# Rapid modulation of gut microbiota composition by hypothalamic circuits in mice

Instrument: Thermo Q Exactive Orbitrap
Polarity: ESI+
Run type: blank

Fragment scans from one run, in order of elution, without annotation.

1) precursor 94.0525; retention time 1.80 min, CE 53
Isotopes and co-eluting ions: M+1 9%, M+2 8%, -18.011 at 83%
mz|Abundance
52.0186|100
67.0417|53
92.0011|68
94.0523|64

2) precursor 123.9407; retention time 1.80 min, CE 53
mz|Abundance
59.0680|27
65.9393|22
77.0912|100
92.0054|22

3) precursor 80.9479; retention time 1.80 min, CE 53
mz|Abundance
53.9979|55
54.0342|100
64.0119|2

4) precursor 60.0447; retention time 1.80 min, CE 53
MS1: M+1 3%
mz|Abundance
51.4947|92
56.9981|100

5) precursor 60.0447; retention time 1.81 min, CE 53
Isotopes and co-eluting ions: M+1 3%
mz|Abundance
50.4538|100
51.5157|90

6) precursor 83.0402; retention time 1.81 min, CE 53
mz|Abundance
57.1353|100

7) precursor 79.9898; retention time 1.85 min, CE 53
mz|Abundance
52.5525|66
53.0576|90
58.2544|79
68.7569|100

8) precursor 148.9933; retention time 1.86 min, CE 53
mz|Abundance
51.0254|22
54.0675|23
55.0549|24
58.9985|27
92.0036|100
97.9358|30

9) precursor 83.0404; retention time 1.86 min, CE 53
mz|Abundance
57.3806|88
75.7760|100

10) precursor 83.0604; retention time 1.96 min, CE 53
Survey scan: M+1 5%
mz|Abundance
56.0498|100

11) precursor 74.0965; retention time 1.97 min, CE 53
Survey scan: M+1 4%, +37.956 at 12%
mz|Abundance
74.0599|3
74.0965|100

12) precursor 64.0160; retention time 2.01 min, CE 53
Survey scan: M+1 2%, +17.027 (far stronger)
mz|Abundance
53.8755|63
61.1732|56
64.0185|100

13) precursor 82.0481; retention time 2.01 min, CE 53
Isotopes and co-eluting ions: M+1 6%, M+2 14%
mz|Abundance
55.0377|100
82.0482|44

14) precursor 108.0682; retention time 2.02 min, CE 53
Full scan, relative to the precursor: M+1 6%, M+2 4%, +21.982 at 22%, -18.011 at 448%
mz|Abundance
62.9999|100
67.0418|38

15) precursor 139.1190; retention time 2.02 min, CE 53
mz|Abundance
92.1103|100
93.0449|40
98.0603|62
121.0398|77

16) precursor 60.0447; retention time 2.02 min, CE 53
mz|Abundance
54.9250|5
60.0447|100

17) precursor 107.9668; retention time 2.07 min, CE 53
mz|Abundance
62.9998|100
82.0664|36

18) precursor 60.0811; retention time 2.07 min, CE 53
mz|Abundance
60.0447|11
60.0811|100

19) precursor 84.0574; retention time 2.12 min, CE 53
mz|Abundance
53.0026|42
56.0498|100
59.0571|29

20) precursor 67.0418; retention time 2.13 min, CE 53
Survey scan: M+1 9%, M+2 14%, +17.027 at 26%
mz|Abundance
50.0833|100
54.6657|87

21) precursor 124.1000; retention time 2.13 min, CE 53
mz|Abundance
77.0913|100
79.0540|29

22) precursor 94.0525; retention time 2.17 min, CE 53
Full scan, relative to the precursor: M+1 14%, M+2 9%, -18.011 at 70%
mz|Abundance
52.0186|100
77.0967|80
83.9357|81
84.9613|85

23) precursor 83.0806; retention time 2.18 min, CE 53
mz|Abundance
57.4916|100
72.5160|83
74.0905|90

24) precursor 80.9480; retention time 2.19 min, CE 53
mz|Abundance
53.9979|48
54.0343|100
61.9905|1
67.0292|2
73.9505|2

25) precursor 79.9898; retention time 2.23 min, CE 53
mz|Abundance
50.6728|100
59.5540|90
75.4789|96

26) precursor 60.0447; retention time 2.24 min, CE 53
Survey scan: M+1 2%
mz|Abundance
51.1522|100

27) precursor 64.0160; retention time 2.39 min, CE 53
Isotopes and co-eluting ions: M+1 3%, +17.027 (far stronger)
mz|Abundance
60.0854|59
64.0184|100

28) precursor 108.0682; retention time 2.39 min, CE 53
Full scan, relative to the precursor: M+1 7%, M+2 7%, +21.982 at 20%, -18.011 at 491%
mz|Abundance
62.9998|100
65.9810|59

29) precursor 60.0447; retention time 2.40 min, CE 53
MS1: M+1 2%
mz|Abundance
60.0447|11
60.0811|100

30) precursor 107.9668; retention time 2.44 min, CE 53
mz|Abundance
62.9997|100
67.0417|54
72.0811|43
100.9370|42

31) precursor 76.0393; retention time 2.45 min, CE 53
mz|Abundance
52.8574|49
56.3399|48
57.2913|50
58.0654|100
60.1130|53

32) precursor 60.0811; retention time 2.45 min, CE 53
mz|Abundance
56.0347|1
60.0811|100

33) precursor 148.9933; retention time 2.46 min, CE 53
mz|Abundance
54.2293|78
63.0122|87
146.1230|100

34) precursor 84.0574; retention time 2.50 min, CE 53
mz|Abundance
53.0028|32
56.0500|100
60.0802|25
67.0769|31

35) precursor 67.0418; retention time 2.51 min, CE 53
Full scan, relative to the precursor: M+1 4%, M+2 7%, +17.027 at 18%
mz|Abundance
50.1752|81
50.5633|100

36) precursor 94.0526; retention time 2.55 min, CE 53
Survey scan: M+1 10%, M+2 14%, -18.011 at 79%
mz|Abundance
52.0186|100
74.0293|55
74.9541|58
92.0032|99

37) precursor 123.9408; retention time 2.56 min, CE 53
mz|Abundance
59.0682|34
76.0730|25
77.0915|100
82.9452|21

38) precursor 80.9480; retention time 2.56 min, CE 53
mz|Abundance
53.9979|47
54.0343|100
70.9063|2
77.0365|2

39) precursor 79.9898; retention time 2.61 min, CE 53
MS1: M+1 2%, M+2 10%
mz|Abundance
53.0833|73
57.8152|75
63.1935|100
63.6808|78
65.1860|92
67.3817|81
67.7072|91

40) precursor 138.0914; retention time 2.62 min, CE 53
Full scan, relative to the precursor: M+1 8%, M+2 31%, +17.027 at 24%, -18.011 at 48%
mz|Abundance
50.6612|21
54.8166|25
74.9833|28
121.0652|36
138.0919|100
